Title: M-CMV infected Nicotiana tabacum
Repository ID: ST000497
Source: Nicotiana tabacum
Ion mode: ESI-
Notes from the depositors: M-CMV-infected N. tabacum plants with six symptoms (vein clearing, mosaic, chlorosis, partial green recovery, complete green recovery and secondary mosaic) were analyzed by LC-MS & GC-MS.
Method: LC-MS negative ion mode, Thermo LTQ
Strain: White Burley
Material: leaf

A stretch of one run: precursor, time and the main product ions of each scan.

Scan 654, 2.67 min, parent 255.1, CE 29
88.8 42; 148.9 100; 167.9 49; 181.1 61; 192.1 188; 195.3 44; 196.0 133; 207.4 45; 208.0 51; 210.5 70; 211.1 204; 224.9 220; 226.9 108; 228.0 122; 229.0 132; 230.0 88; 236.4 161; 237.3 496; 238.5 95; 240.9 430; 241.7 42; 255.3 999

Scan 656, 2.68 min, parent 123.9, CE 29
59.8 20; 61.7 999; 79.1 155; 79.7 635; 91.9 23; 104.8 89; 105.8 21; 123.8 305

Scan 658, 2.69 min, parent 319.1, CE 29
122.9 24; 137.8 999; 138.9 27; 140.0 32; 181.9 343; 182.9 81; 183.9 699; 185.0 23; 247.1 30; 257.2 43; 275.2 77; 301.2 77

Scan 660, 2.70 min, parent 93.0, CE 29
92.0 191; 92.9 999

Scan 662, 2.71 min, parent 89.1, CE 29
88.3 534; 88.9 999

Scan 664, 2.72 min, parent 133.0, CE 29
59.9 1; 71.0 1; 75.0 1; 83.0 1; 86.0 1; 88.9 2; 100.9 1; 102.0 1; 102.9 1; 104.0 1; 105.0 1; 112.9 1; 118.9 1; 132.8 999

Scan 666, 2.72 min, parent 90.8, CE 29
75.9 1; 77.0 3; 88.8 12; 90.7 999

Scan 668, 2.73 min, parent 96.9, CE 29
52.7 33; 96.7 999

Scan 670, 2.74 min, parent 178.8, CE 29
60.7 35; 86.8 79; 88.6 188; 106.4 76; 112.9 87; 115.9 33; 116.8 61; 118.9 260; 130.9 111; 133.0 192; 134.1 189; 134.8 889; 140.9 36; 142.4 32; 143.0 400; 148.7 66; 149.8 65; 151.8 36; 159.1 89; 160.3 130; 161.0 999; 179.0 168

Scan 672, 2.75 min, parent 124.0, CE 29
59.8 26; 61.8 999; 78.1 24; 79.2 141; 79.8 770; 104.9 65; 123.9 275

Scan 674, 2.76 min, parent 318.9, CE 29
137.9 999; 140.1 21; 182.0 294; 183.1 73; 184.0 661; 247.3 25; 257.1 87; 275.1 70; 301.0 81; 302.0 20

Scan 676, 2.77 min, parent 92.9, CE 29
92.3 577; 92.9 999

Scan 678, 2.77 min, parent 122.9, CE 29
58.9 15; 59.9 40; 77.9 62; 90.8 24; 94.0 17; 94.9 17; 102.0 15; 104.9 47; 122.8 999

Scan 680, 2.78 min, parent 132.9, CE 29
114.9 10; 132.9 999

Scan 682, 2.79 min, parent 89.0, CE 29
87.8 129; 88.7 999

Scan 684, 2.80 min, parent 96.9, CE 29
52.7 31; 96.7 999

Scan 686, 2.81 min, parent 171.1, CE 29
123.0 7; 125.0 30; 125.9 10; 126.9 82; 128.0 26; 152.1 28; 153.0 144; 154.0 93; 156.8 16; 171.0 999

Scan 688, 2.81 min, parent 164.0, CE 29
59.8 999; 73.7 22; 90.7 62; 116.7 26; 118.9 125; 119.8 73; 121.0 104; 130.8 42; 131.8 128; 132.9 48; 134.8 70; 135.9 88; 136.9 29; 146.9 592; 148.6 190; 150.0 27; 164.0 662

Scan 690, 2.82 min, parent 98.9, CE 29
54.6 31; 98.7 999

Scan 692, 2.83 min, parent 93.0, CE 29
74.0 2; 92.8 999

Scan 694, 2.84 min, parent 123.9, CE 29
59.8 22; 61.8 999; 79.6 780; 104.9 48; 123.9 329

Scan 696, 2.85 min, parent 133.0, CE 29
114.9 10; 132.9 999

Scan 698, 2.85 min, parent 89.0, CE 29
60.9 1; 88.6 999

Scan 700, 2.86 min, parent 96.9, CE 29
52.7 27; 96.7 999

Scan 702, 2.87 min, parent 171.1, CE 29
71.9 6; 124.9 45; 126.0 9; 127.0 116; 127.9 5; 129.9 8; 141.0 12; 152.1 29; 152.8 159; 153.9 150; 156.8 20; 170.9 999

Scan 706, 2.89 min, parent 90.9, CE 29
89.1 11; 90.8 999

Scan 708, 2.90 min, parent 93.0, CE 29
91.7 128; 92.7 999

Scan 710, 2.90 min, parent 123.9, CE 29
61.8 999; 78.9 57; 79.7 672; 104.9 39; 123.8 309

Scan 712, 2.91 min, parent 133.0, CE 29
114.9 11; 132.9 999

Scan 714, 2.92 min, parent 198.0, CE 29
180.9 999; 182.0 29; 198.0 25

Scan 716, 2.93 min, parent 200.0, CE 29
71.7 26; 181.9 319; 182.9 999; 183.9 51; 200.0 22

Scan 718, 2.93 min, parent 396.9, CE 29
181.1 21; 197.9 999

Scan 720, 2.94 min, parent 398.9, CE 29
197.9 999; 198.9 623; 199.9 406

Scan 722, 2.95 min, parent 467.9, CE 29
181.0 115; 197.9 999

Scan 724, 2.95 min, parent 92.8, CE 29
60.9 2; 92.7 999

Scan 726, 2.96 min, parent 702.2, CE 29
487.2 270; 488.3 53; 517.4 33; 519.3 440; 520.5 71; 582.4 33; 608.3 54; 626.4 693; 627.4 161; 640.4 46; 652.3 35; 658.3 56; 670.3 999; 671.4 236; 684.4 314; 685.4 80

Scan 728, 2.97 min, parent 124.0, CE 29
59.7 31; 61.8 999; 79.5 834; 90.8 26; 94.9 27; 104.8 46; 105.9 32; 123.8 333

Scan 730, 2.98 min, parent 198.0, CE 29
180.8 999; 182.0 78

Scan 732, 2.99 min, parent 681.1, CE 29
357.3 87; 519.1 999

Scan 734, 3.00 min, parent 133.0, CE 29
114.8 11; 132.8 999

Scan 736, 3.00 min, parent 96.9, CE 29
52.7 27; 96.7 999

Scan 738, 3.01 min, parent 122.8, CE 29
59.7 41; 77.8 44; 90.8 46; 92.9 17; 95.0 16; 103.8 21; 104.9 35; 122.8 999

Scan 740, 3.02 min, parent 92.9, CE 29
73.9 2; 74.9 2; 92.7 999

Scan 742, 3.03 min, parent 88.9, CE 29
87.9 165; 88.8 999

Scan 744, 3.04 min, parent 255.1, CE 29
168.1 40; 211.0 49; 212.0 325; 213.2 57; 236.6 35; 237.4 24; 238.2 31; 239.9 999; 241.0 167; 255.3 566

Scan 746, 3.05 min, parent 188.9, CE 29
144.8 999

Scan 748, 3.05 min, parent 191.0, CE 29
145.9 135; 146.9 999; 147.9 41

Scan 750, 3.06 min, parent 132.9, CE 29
132.9 999

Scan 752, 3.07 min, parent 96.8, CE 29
52.7 28; 96.8 999

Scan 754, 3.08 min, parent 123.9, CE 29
59.9 37; 61.6 999; 79.3 414; 79.9 459; 90.8 23; 91.7 23; 104.8 76; 123.9 429

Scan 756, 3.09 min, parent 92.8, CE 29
91.7 200; 92.8 999

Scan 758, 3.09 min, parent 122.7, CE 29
59.7 36; 77.9 33; 84.9 11; 93.8 17; 101.9 16; 104.0 13; 105.0 10; 107.9 9; 122.8 999

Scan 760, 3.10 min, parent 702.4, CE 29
487.3 313; 488.4 50; 517.1 31; 518.4 22; 519.2 274; 520.3 62; 582.3 26; 608.4 30; 626.4 999; 627.4 243; 640.3 35; 652.5 24; 658.4 44; 659.3 20; 670.3 850; 671.3 226; 684.2 309; 685.4 107

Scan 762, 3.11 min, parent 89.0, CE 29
70.9 1; 76.0 1; 88.8 999

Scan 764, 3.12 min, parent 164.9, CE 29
59.8 53; 73.8 95; 74.8 118; 92.7 70; 100.8 52; 101.8 117; 102.9 47; 117.9 46; 118.9 77; 119.8 59; 120.9 206; 131.8 52; 132.9 194; 133.8 73; 134.8 46; 136.0 144; 136.8 552; 147.0 999; 148.0 128; 149.0 160; 149.9 54; 164.9 149

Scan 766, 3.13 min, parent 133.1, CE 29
114.9 8; 132.8 999

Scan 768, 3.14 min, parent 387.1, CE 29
112.9 34; 119.0 42; 123.0 21; 130.9 21; 142.9 134; 159.0 97; 161.0 999; 178.9 514; 189.1 43; 207.2 559; 225.0 406; 329.0 37; 369.0 62

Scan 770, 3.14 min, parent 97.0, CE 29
52.7 35; 66.0 1; 96.7 999

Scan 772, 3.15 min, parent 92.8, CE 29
91.9 165; 92.8 999

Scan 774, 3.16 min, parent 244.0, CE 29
226.0 90; 226.9 999
